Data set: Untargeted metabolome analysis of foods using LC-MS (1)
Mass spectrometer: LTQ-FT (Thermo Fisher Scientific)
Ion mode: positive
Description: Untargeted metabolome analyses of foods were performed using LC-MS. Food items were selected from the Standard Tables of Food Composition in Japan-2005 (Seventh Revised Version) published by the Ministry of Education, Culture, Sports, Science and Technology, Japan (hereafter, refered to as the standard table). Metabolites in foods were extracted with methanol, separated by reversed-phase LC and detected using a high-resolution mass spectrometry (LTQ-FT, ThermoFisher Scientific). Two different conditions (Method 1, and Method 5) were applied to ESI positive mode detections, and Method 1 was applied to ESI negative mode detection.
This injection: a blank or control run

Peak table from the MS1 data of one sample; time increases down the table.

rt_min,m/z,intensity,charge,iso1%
92.05,1381.022,3.2e3,-,-
92.15,690.541,5.7e3,-,-
92.24,281.247,5.5e3,1,20
92.27,283.263,5.5e3,-,-
92.27,249.206,4.0e3,-,-
92.27,314.269,3.0e3,-,-
92.30,413.233,4.7e3,-,-
92.30,639.556,3.2e3,1,36
92.36,281.247,4.7e3,-,-
92.39,789.142,4.2e3,-,-
92.39,552.408,3.9e3,-,-
92.39,279.232,3.6e3,-,-
92.39,424.929,3.0e3,-,-
92.42,690.507,6.1e3,-,-
92.42,613.786,5.8e3,-,-
92.42,346.259,5.8e3,-,-
92.42,1380.975,3.0e3,-,-
92.45,373.240,4.7e3,-,-
92.45,394.298,4.7e3,-,-
92.45,789.153,4.4e3,-,-
92.45,422.257,3.3e3,-,-
92.45,311.222,2.9e3,-,-
92.48,440.304,3.1e3,-,-
92.48,376.288,2.9e3,-,-
92.53,789.193,4.5e3,-,-
92.53,1381.025,3.5e3,-,-
92.56,613.812,6.8e3,-,-
92.56,690.537,6.7e3,-,-
92.56,283.263,5.3e3,-,-
92.56,394.597,3.9e3,-,-
92.60,281.247,5.8e3,1,23
92.63,472.257,4.2e3,-,-
92.63,378.248,4.1e3,-,-
92.69,789.170,4.7e3,-,-
92.69,552.425,4.3e3,-,-
92.69,279.232,3.2e3,-,-
92.69,394.594,2.9e3,-,-
92.72,690.511,6.8e3,-,-
92.72,613.790,6.6e3,-,-
92.72,314.269,4.4e3,-,-
92.72,424.938,3.5e3,-,-
92.72,394.586,3.3e3,-,-
92.72,672.411,2.9e3,-,-
92.75,579.106,4.3e3,1,44
92.75,454.247,3.6e3,-,-
92.78,283.263,5.3e3,-,-
92.78,463.233,3.3e3,-,-
92.81,613.823,6.1e3,-,-
92.81,328.275,5.9e3,-,-
92.81,789.195,4.6e3,-,-
92.81,552.442,4.3e3,-,-
92.81,424.956,3.5e3,-,-
92.87,613.811,6.4e3,-,-
92.87,789.183,5.2e3,-,-
92.87,460.362,3.1e3,-,-
92.90,690.531,6.6e3,-,-
92.90,613.806,6.4e3,-,-
92.90,283.263,5.2e3,-,-
92.90,552.429,5.0e3,-,-
92.90,424.948,3.8e3,-,-
92.90,298.246,3.2e3,-,-
92.90,460.356,2.9e3,-,-
92.94,760.463,3.6e3,-,-
93.03,314.269,3.0e3,-,-
93.06,690.517,4.8e3,-,-
93.06,613.795,4.3e3,-,-
93.06,298.246,3.3e3,-,-
93.06,552.420,3.1e3,-,-
93.09,283.263,5.5e3,-,-
93.12,346.259,5.0e3,-,-
93.15,328.275,5.7e3,-,-
93.15,343.266,4.5e3,-,-
93.18,760.463,3.7e3,-,-
93.18,279.159,3.3e3,-,-
93.18,279.232,3.3e3,-,-
93.21,613.819,6.6e3,-,-
93.21,552.441,3.8e3,-,-
93.24,373.240,4.7e3,-,-
93.27,376.288,3.2e3,-,-
93.27,269.247,2.9e3,-,-
93.33,789.199,4.9e3,-,-
93.36,394.298,4.4e3,-,-
93.36,249.206,3.9e3,-,-
93.40,298.246,3.9e3,-,-
93.40,552.450,3.1e3,-,-
93.46,613.832,5.1e3,-,-
93.46,690.556,5.0e3,-,-
93.46,346.259,4.8e3,-,-
93.46,424.958,3.0e3,-,-
93.49,552.435,4.2e3,-,-
93.49,766.532,4.0e3,-,-
93.49,424.952,3.3e3,-,-
93.49,394.598,3.2e3,-,-
93.49,279.232,3.0e3,-,-
93.52,279.159,5.6e3,-,-
93.52,343.266,4.7e3,-,-
93.55,283.263,6.1e3,-,-
93.55,789.185,5.0e3,-,-
93.59,613.796,5.2e3,-,-
93.59,552.419,4.0e3,-,-
93.59,249.206,3.9e3,-,-
93.59,637.109,3.1e3,-,-
93.62,472.257,4.8e3,-,-
93.62,281.247,3.7e3,-,-
93.68,413.233,5.0e3,-,-
93.68,463.233,3.2e3,-,-
93.71,422.293,3.7e3,-,-
93.71,424.957,3.1e3,-,-
93.78,424.963,3.8e3,-,-
93.78,198.185,3.1e3,-,-
93.81,613.835,6.8e3,-,-
93.81,690.562,6.6e3,-,-
93.81,789.209,4.8e3,-,-
93.81,372.347,4.3e3,1,22
93.81,552.453,3.9e3,-,-
93.81,394.612,3.5e3,-,-
93.81,1381.066,3.5e3,-,-
93.84,364.269,5.4e3,-,-
93.84,281.247,3.4e3,-,-
93.91,283.263,5.6e3,1,32
93.91,760.463,3.6e3,-,-
93.97,690.530,4.8e3,-,-
93.97,552.426,3.1e3,-,-
94.00,613.800,4.5e3,-,-
94.00,722.505,4.2e3,-,-
94.00,381.243,3.3e3,-,-
94.03,328.275,6.1e3,-,-
94.03,343.266,4.9e3,1,33
94.03,332.279,4.5e3,-,-
94.07,298.246,3.4e3,-,-
94.13,789.214,4.5e3,-,-
94.22,373.240,4.0e3,1,30
94.29,343.266,6.1e3,-,-
94.29,678.479,4.8e3,1,38
94.29,394.593,3.2e3,-,-
94.32,613.808,6.2e3,-,-
94.32,690.531,6.2e3,-,-
94.32,789.174,4.7e3,-,-
94.32,552.433,4.1e3,-,-
94.32,424.948,3.3e3,-,-
94.35,360.264,2.9e3,-,-
94.39,521.118,3.0e3,-,-
94.39,613.794,3.0e3,-,-
94.42,394.602,3.3e3,-,-
94.45,690.548,6.3e3,-,-
94.45,552.440,3.9e3,-,-
94.45,424.956,3.3e3,-,-
94.45,311.222,3.3e3,-,-
94.48,634.453,5.3e3,-,-
94.48,552.447,4.2e3,-,-
94.48,281.247,4.0e3,-,-
94.48,394.607,3.2e3,-,-
94.51,690.525,5.6e3,-,-
94.51,613.802,5.3e3,-,-
94.51,332.279,3.8e3,-,-
94.58,283.263,6.7e3,-,-
94.61,613.826,6.2e3,-,-
94.61,346.259,5.0e3,-,-
94.61,298.246,3.2e3,-,-
94.64,328.275,6.6e3,1,13
94.64,690.564,5.0e3,-,-
94.64,332.279,3.6e3,-,-
94.67,249.206,3.3e3,-,-
94.74,394.298,4.9e3,-,-
94.77,324.207,6.4e3,-,-
94.80,281.247,4.4e3,-,-
94.83,454.283,4.3e3,-,-
94.83,298.246,3.0e3,-,-
94.86,789.215,4.8e3,-,-
94.89,690.573,6.5e3,-,-
94.89,590.426,5.6e3,-,-
94.92,552.464,4.6e3,-,-
94.92,394.622,4.0e3,-,-
94.92,427.291,3.8e3,-,-
94.92,424.978,3.7e3,-,-
94.92,1381.101,3.5e3,-,-
94.95,298.246,3.0e3,-,-
94.98,328.275,6.6e3,-,-
94.98,613.845,6.2e3,-,-
94.98,378.248,4.6e3,-,-
94.98,424.974,3.8e3,-,-
95.01,460.392,3.1e3,-,-
95.04,373.240,4.1e3,-,-
95.07,472.257,4.6e3,-,-
95.07,454.247,3.9e3,-,-
95.07,552.470,3.6e3,-,-
95.07,546.400,3.5e3,-,-
95.10,394.298,6.0e3,1,24
95.10,613.826,5.8e3,-,-
95.10,376.288,3.1e3,-,-
95.10,281.247,2.9e3,-,-
95.13,324.207,6.5e3,-,-
95.13,690.551,6.1e3,-,-
95.13,789.197,4.3e3,-,-
95.13,552.446,3.7e3,-,-
95.16,463.233,3.3e3,-,-
95.16,332.279,3.1e3,-,-
95.20,422.257,3.9e3,-,-
95.29,341.251,6.5e3,-,-
95.29,690.575,4.7e3,-,-
95.29,654.538,3.0e3,-,-
95.35,690.562,6.7e3,-,-
95.35,613.846,6.5e3,-,-
95.35,789.217,4.9e3,-,-
95.35,424.972,3.6e3,-,-
95.38,345.282,6.0e3,-,-
95.38,249.206,3.8e3,-,-
95.38,332.279,3.0e3,-,-
95.44,552.454,4.0e3,-,-
95.44,279.232,3.5e3,-,-
95.44,394.612,3.0e3,-,-
95.47,472.257,5.2e3,-,-
95.47,249.206,3.5e3,-,-
95.47,298.246,3.1e3,-,-
95.47,281.247,3.1e3,-,-
95.50,613.824,6.7e3,-,-
95.50,690.550,6.6e3,-,-
95.50,424.963,3.8e3,-,-
95.50,552.444,3.8e3,-,-
95.50,422.257,3.4e3,-,-
95.53,314.269,4.4e3,-,-
95.56,319.224,4.0e3,-,-
95.59,329.287,3.7e3,-,-
95.59,440.304,3.3e3,-,-
95.65,324.207,6.2e3,-,-
95.65,454.247,4.7e3,-,-
95.65,444.299,3.2e3,-,-
95.68,424.967,3.3e3,-,-
95.68,298.246,3.0e3,-,-
95.72,1128.685,3.2e3,-,-
95.75,394.621,3.0e3,-,-
95.78,690.590,6.1e3,-,-
95.78,613.860,5.4e3,-,-
95.78,789.243,4.3e3,-,-
95.78,552.476,3.7e3,-,-
95.78,760.464,3.2e3,-,-
95.78,424.983,2.9e3,-,-
95.81,373.240,4.3e3,-,-
95.81,454.283,3.7e3,-,-
95.81,249.206,3.6e3,-,-
95.87,1085.661,5.1e3,1,48
95.91,690.562,5.4e3,-,-
95.91,613.831,4.7e3,-,-
95.91,396.259,3.2e3,-,-
95.94,613.841,5.9e3,-,-
95.94,789.212,4.4e3,-,-
96.04,422.293,3.8e3,1,29
96.04,424.979,3.4e3,-,-
96.04,394.624,3.1e3,-,-
96.07,690.584,6.3e3,-,-
96.07,613.854,6.0e3,-,-
96.07,789.231,4.7e3,-,-
96.07,552.470,4.0e3,-,-
96.07,373.240,4.0e3,-,-
96.07,444.299,3.1e3,-,-
96.10,654.539,3.2e3,-,-
96.13,454.283,4.0e3,1,26
96.13,422.257,3.8e3,-,-
96.13,281.247,3.0e3,-,-
96.20,690.551,5.7e3,-,-
96.23,613.826,5.7e3,-,-
96.23,789.197,4.4e3,-,-
96.23,552.446,3.8e3,-,-
96.26,343.266,4.5e3,-,-
96.26,373.240,3.4e3,1,26
96.33,775.518,3.9e3,1,33
96.36,424.980,3.1e3,-,-
96.40,454.247,4.3e3,-,-
96.40,1381.106,3.2e3,-,-
96.46,690.563,6.2e3,-,-
96.46,281.247,3.3e3,-,-
96.46,298.246,3.2e3,-,-
96.46,690.541,3.0e3,-,-
96.49,440.304,4.2e3,-,-
96.52,1001.561,3.5e3,-,-
96.52,373.240,3.4e3,-,-
96.55,671.546,5.6e3,-,-
96.59,552.458,4.5e3,-,-
96.62,343.266,4.7e3,1,27
96.62,444.299,3.1e3,-,-
96.65,935.552,4.9e3,1,48
96.65,249.206,3.6e3,-,-
96.68,957.536,4.1e3,-,-
96.71,789.194,5.3e3,-,-
96.71,552.447,4.5e3,-,-
96.71,424.963,3.7e3,-,-
96.71,394.611,3.6e3,-,-
96.71,396.259,3.0e3,-,-
96.74,613.827,6.6e3,-,-
96.74,399.254,5.5e3,1,24
96.74,281.247,3.3e3,-,-
96.78,422.257,3.7e3,-,-
96.81,424.945,2.9e3,-,-
96.84,552.441,4.5e3,-,-
96.84,425.215,4.3e3,-,-
96.84,424.958,4.1e3,-,-
96.84,394.605,3.6e3,-,-
96.84,444.299,3.0e3,-,-
96.87,403.233,6.7e3,1,32
96.87,283.263,6.3e3,-,-
96.87,654.539,3.4e3,-,-
96.93,413.233,4.5e3,-,-
96.93,422.257,3.5e3,-,-
96.96,891.527,3.9e3,1,65
96.96,789.211,3.6e3,-,-
96.96,1381.075,3.0e3,-,-
97.00,1381.115,3.3e3,-,-
97.03,613.855,5.8e3,-,-
97.03,913.509,4.3e3,1,55
97.06,690.588,6.4e3,-,-
97.06,373.240,3.8e3,-,-
97.06,424.982,3.6e3,-,-
97.09,341.251,5.4e3,-,-
97.09,690.555,4.6e3,-,-
97.09,454.247,4.3e3,-,-
97.16,690.569,6.3e3,-,-
97.16,343.266,4.9e3,-,-
97.16,789.221,4.8e3,-,-
97.16,820.600,3.3e3,1,50
97.22,552.456,4.0e3,-,-
97.22,394.612,3.4e3,-,-
97.22,654.539,3.4e3,-,-
97.22,1381.081,3.3e3,-,-
97.25,640.560,4.1e3,-,-
97.25,424.970,3.6e3,-,-
97.25,869.482,3.1e3,1,56
97.31,341.251,5.7e3,-,-
97.31,847.501,4.1e3,-,-
97.31,440.304,3.6e3,-,-
97.34,690.560,6.4e3,-,-
97.34,424.967,3.6e3,-,-
97.34,422.257,3.4e3,-,-
97.41,613.828,6.0e3,-,-
97.41,570.458,3.9e3,1,30
97.41,424.961,3.5e3,-,-
97.41,394.608,3.2e3,-,-
97.47,776.574,3.8e3,-,-
97.50,803.473,3.9e3,-,-
97.50,825.456,2.9e3,1,80
97.56,552.456,3.7e3,-,-
97.59,522.276,4.0e3,-,-
97.59,759.448,3.4e3,-,-
97.59,640.560,3.3e3,-,-
97.63,690.552,6.2e3,-,-
97.63,511.209,6.0e3,1,37
97.65,600.307,3.6e3,1,28
97.65,249.206,3.4e3,-,-
97.65,506.242,3.0e3,1,34
97.69,328.275,6.8e3,1,19
97.75,690.581,5.0e3,-,-
97.75,613.851,4.8e3,-,-
97.75,789.231,4.0e3,-,-
97.75,396.259,3.3e3,-,-
97.75,552.472,3.3e3,-,-
97.78,732.547,4.1e3,1,35
97.81,613.865,5.4e3,-,-
97.81,690.597,5.1e3,-,-
97.81,552.480,2.9e3,-,-
97.88,613.817,5.3e3,-,-
97.95,413.233,4.7e3,1,30
97.95,737.403,3.0e3,-,-
98.01,690.574,6.3e3,-,-
98.01,613.846,6.3e3,-,-
98.01,454.283,4.4e3,-,-
98.01,424.976,3.6e3,-,-
98.01,394.620,3.6e3,-,-
98.08,613.864,6.0e3,-,-
98.08,690.594,5.8e3,-,-
98.08,394.298,4.1e3,-,-
98.08,424.986,3.0e3,-,-
98.08,715.420,2.9e3,-,-
98.11,440.304,3.7e3,-,-
98.11,658.511,3.7e3,-,-
98.11,454.247,3.6e3,-,-
98.14,249.206,3.2e3,-,-
98.17,690.574,6.3e3,-,-
98.17,341.251,6.0e3,-,-
98.17,789.224,4.9e3,-,-
98.17,552.465,4.1e3,-,-
98.17,394.621,3.1e3,-,-
98.20,324.207,4.1e3,-,-
98.20,422.257,3.4e3,1,30
98.20,373.240,3.2e3,-,-
98.23,613.850,6.3e3,-,-
98.23,688.521,4.7e3,-,-
98.23,454.283,3.9e3,-,-
98.23,1381.106,3.4e3,-,-
98.23,424.978,3.2e3,-,-
98.26,690.555,5.8e3,-,-
98.26,613.830,5.1e3,-,-
98.26,789.200,4.3e3,-,-
98.26,552.450,3.4e3,-,-
98.29,720.188,4.6e3,1,70
98.29,644.591,3.8e3,-,-
98.29,422.295,3.1e3,-,-
98.35,297.082,3.1e3,-,-
98.38,371.101,4.5e3,-,-
98.41,324.207,3.9e3,-,-
98.44,644.495,4.9e3,-,-
98.44,297.082,4.5e3,-,-
